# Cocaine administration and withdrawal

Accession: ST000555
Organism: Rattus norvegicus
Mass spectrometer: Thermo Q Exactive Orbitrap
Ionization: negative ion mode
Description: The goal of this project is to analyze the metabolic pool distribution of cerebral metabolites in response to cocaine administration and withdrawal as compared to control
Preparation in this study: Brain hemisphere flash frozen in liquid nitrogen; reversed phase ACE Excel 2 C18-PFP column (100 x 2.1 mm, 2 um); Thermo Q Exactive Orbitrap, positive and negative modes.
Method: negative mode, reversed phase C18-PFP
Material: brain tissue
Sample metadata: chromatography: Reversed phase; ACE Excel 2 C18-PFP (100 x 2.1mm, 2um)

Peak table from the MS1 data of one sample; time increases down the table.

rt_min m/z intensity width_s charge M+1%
2.19 559.5 1.3e4 3 1 53
2.19 596.3 1.1e4 3 1 42
2.19 854.2 1.1e4 2 - -
2.19 384.0 1.1e4 2 1 31
2.19 473.3 1.1e4 4 - -
2.19 858.2 1.0e4 3 - -
2.19 601.0 1.0e4 2 - -
2.19 680.2 9.2e3 2 - -
2.19 522.0 9.0e3 3 - -
2.19 250.1 7.5e3 3 - -
2.19 479.1 7.5e3 3 - -
2.19 524.3 6.8e3 4 - -
2.19 538.3 6.6e3 2 - -
2.19 870.4 6.5e3 2 - -
2.19 349.3 4.1e4 3 1 26
2.19 340.0 3.9e4 2 1 25
2.19 551.2 3.6e4 2 1 57
2.19 783.2 1.8e4 2 - -
2.19 641.6 1.8e4 2 - -
2.19 465.2 1.7e4 2 1 31
2.19 706.3 1.3e4 2 - -
2.19 324.2 1.1e4 2 - -
2.19 517.1 1.0e4 3 - -
2.19 689.0 1.0e4 2 - -
2.19 905.7 1.0e4 4 - -
2.19 516.3 1.0e4 4 - -
2.19 559.8 9.7e3 2 - -
2.19 794.4 8.7e3 3 - -
2.19 856.2 8.0e3 5 - -
2.19 591.3 7.8e3 2 - -
2.19 875.3 7.7e3 3 - -
2.19 866.2 7.5e3 3 - -
2.19 708.1 7.0e3 6 - -
2.19 730.1 6.8e3 5 - -
2.19 287.3 6.7e3 2 - -
2.19 388.3 6.5e3 3 - -
2.20 518.2 5.3e4 2 1 31
2.20 515.7 3.3e4 2 - -
2.20 630.9 2.3e4 2 - -
2.20 844.2 2.2e4 2 1 51
2.20 301.2 2.1e4 2 - -
2.20 298.2 2.0e4 2 - -
2.20 705.9 1.8e4 4 - -
2.20 860.3 1.7e4 3 1 66
2.20 529.3 1.3e4 3 - -
2.20 249.0 1.3e4 2 - -
2.20 998.6 1.2e4 6 - -
2.20 630.3 1.1e4 3 - -
2.20 614.5 1.0e4 4 - -
2.20 162.1 1.0e4 2 - -
2.20 836.5 9.7e3 4 1 65
2.20 467.2 9.1e3 3 - -
2.20 302.2 8.9e3 3 - -
2.20 655.1 8.2e3 7 - -
2.20 299.2 7.8e3 2 - -
2.20 376.3 7.6e3 2 - -
2.20 951.1 7.6e3 4 - -
2.20 699.1 7.5e3 4 - -
2.20 838.5 7.4e3 4 - -
2.20 656.2 7.3e3 5 1 31
2.20 948.4 7.2e3 3 - -
2.20 433.3 7.1e3 2 - -
2.20 667.0 6.8e3 3 - -
2.20 116.1 6.6e3 2 - -
2.20 904.9 6.5e3 2 - -
2.21 839.2 4.3e4 2 1 41
2.21 178.1 2.4e4 2 - -
2.21 582.1 2.3e4 3 1 37
2.21 724.1 2.0e4 2 - -
2.21 562.2 1.4e4 3 - -
2.21 339.2 1.3e4 3 - -
2.21 330.2 1.1e4 4 1 30
2.21 505.0 9.7e3 2 - -
2.21 669.1 8.2e3 2 - -
2.21 172.1 7.4e3 3 - -
2.21 616.4 7.3e3 3 - -
2.21 868.2 6.9e3 5 - -
2.21 426.4 6.5e3 3 - -
2.21 222.1 4.9e4 2 1 22
2.21 258.1 4.2e4 2 1 27
2.21 420.2 2.8e4 2 1 36
2.21 458.2 2.7e4 2 1 28
2.21 260.2 2.0e4 2 1 21
2.21 444.3 1.5e4 2 - -
2.21 378.2 1.2e4 2 - -
2.21 694.3 1.1e4 2 - -
2.21 443.5 1.1e4 3 - -
2.21 671.2 1.0e4 3 - -
2.21 482.4 9.3e3 3 - -
2.21 927.4 9.1e3 3 - -
2.21 527.2 8.4e3 4 - -
2.21 572.0 7.8e3 4 - -
2.21 504.2 6.8e3 4 - -
2.21 973.5 6.7e3 2 - -
2.22 464.2 1.5e4 2 - -
2.22 600.0 9.8e3 3 - -
2.22 673.4 8.4e3 3 - -
2.22 690.2 8.1e3 4 - -
2.22 997.3 7.5e3 3 - -
2.22 865.1 7.3e3 2 - -
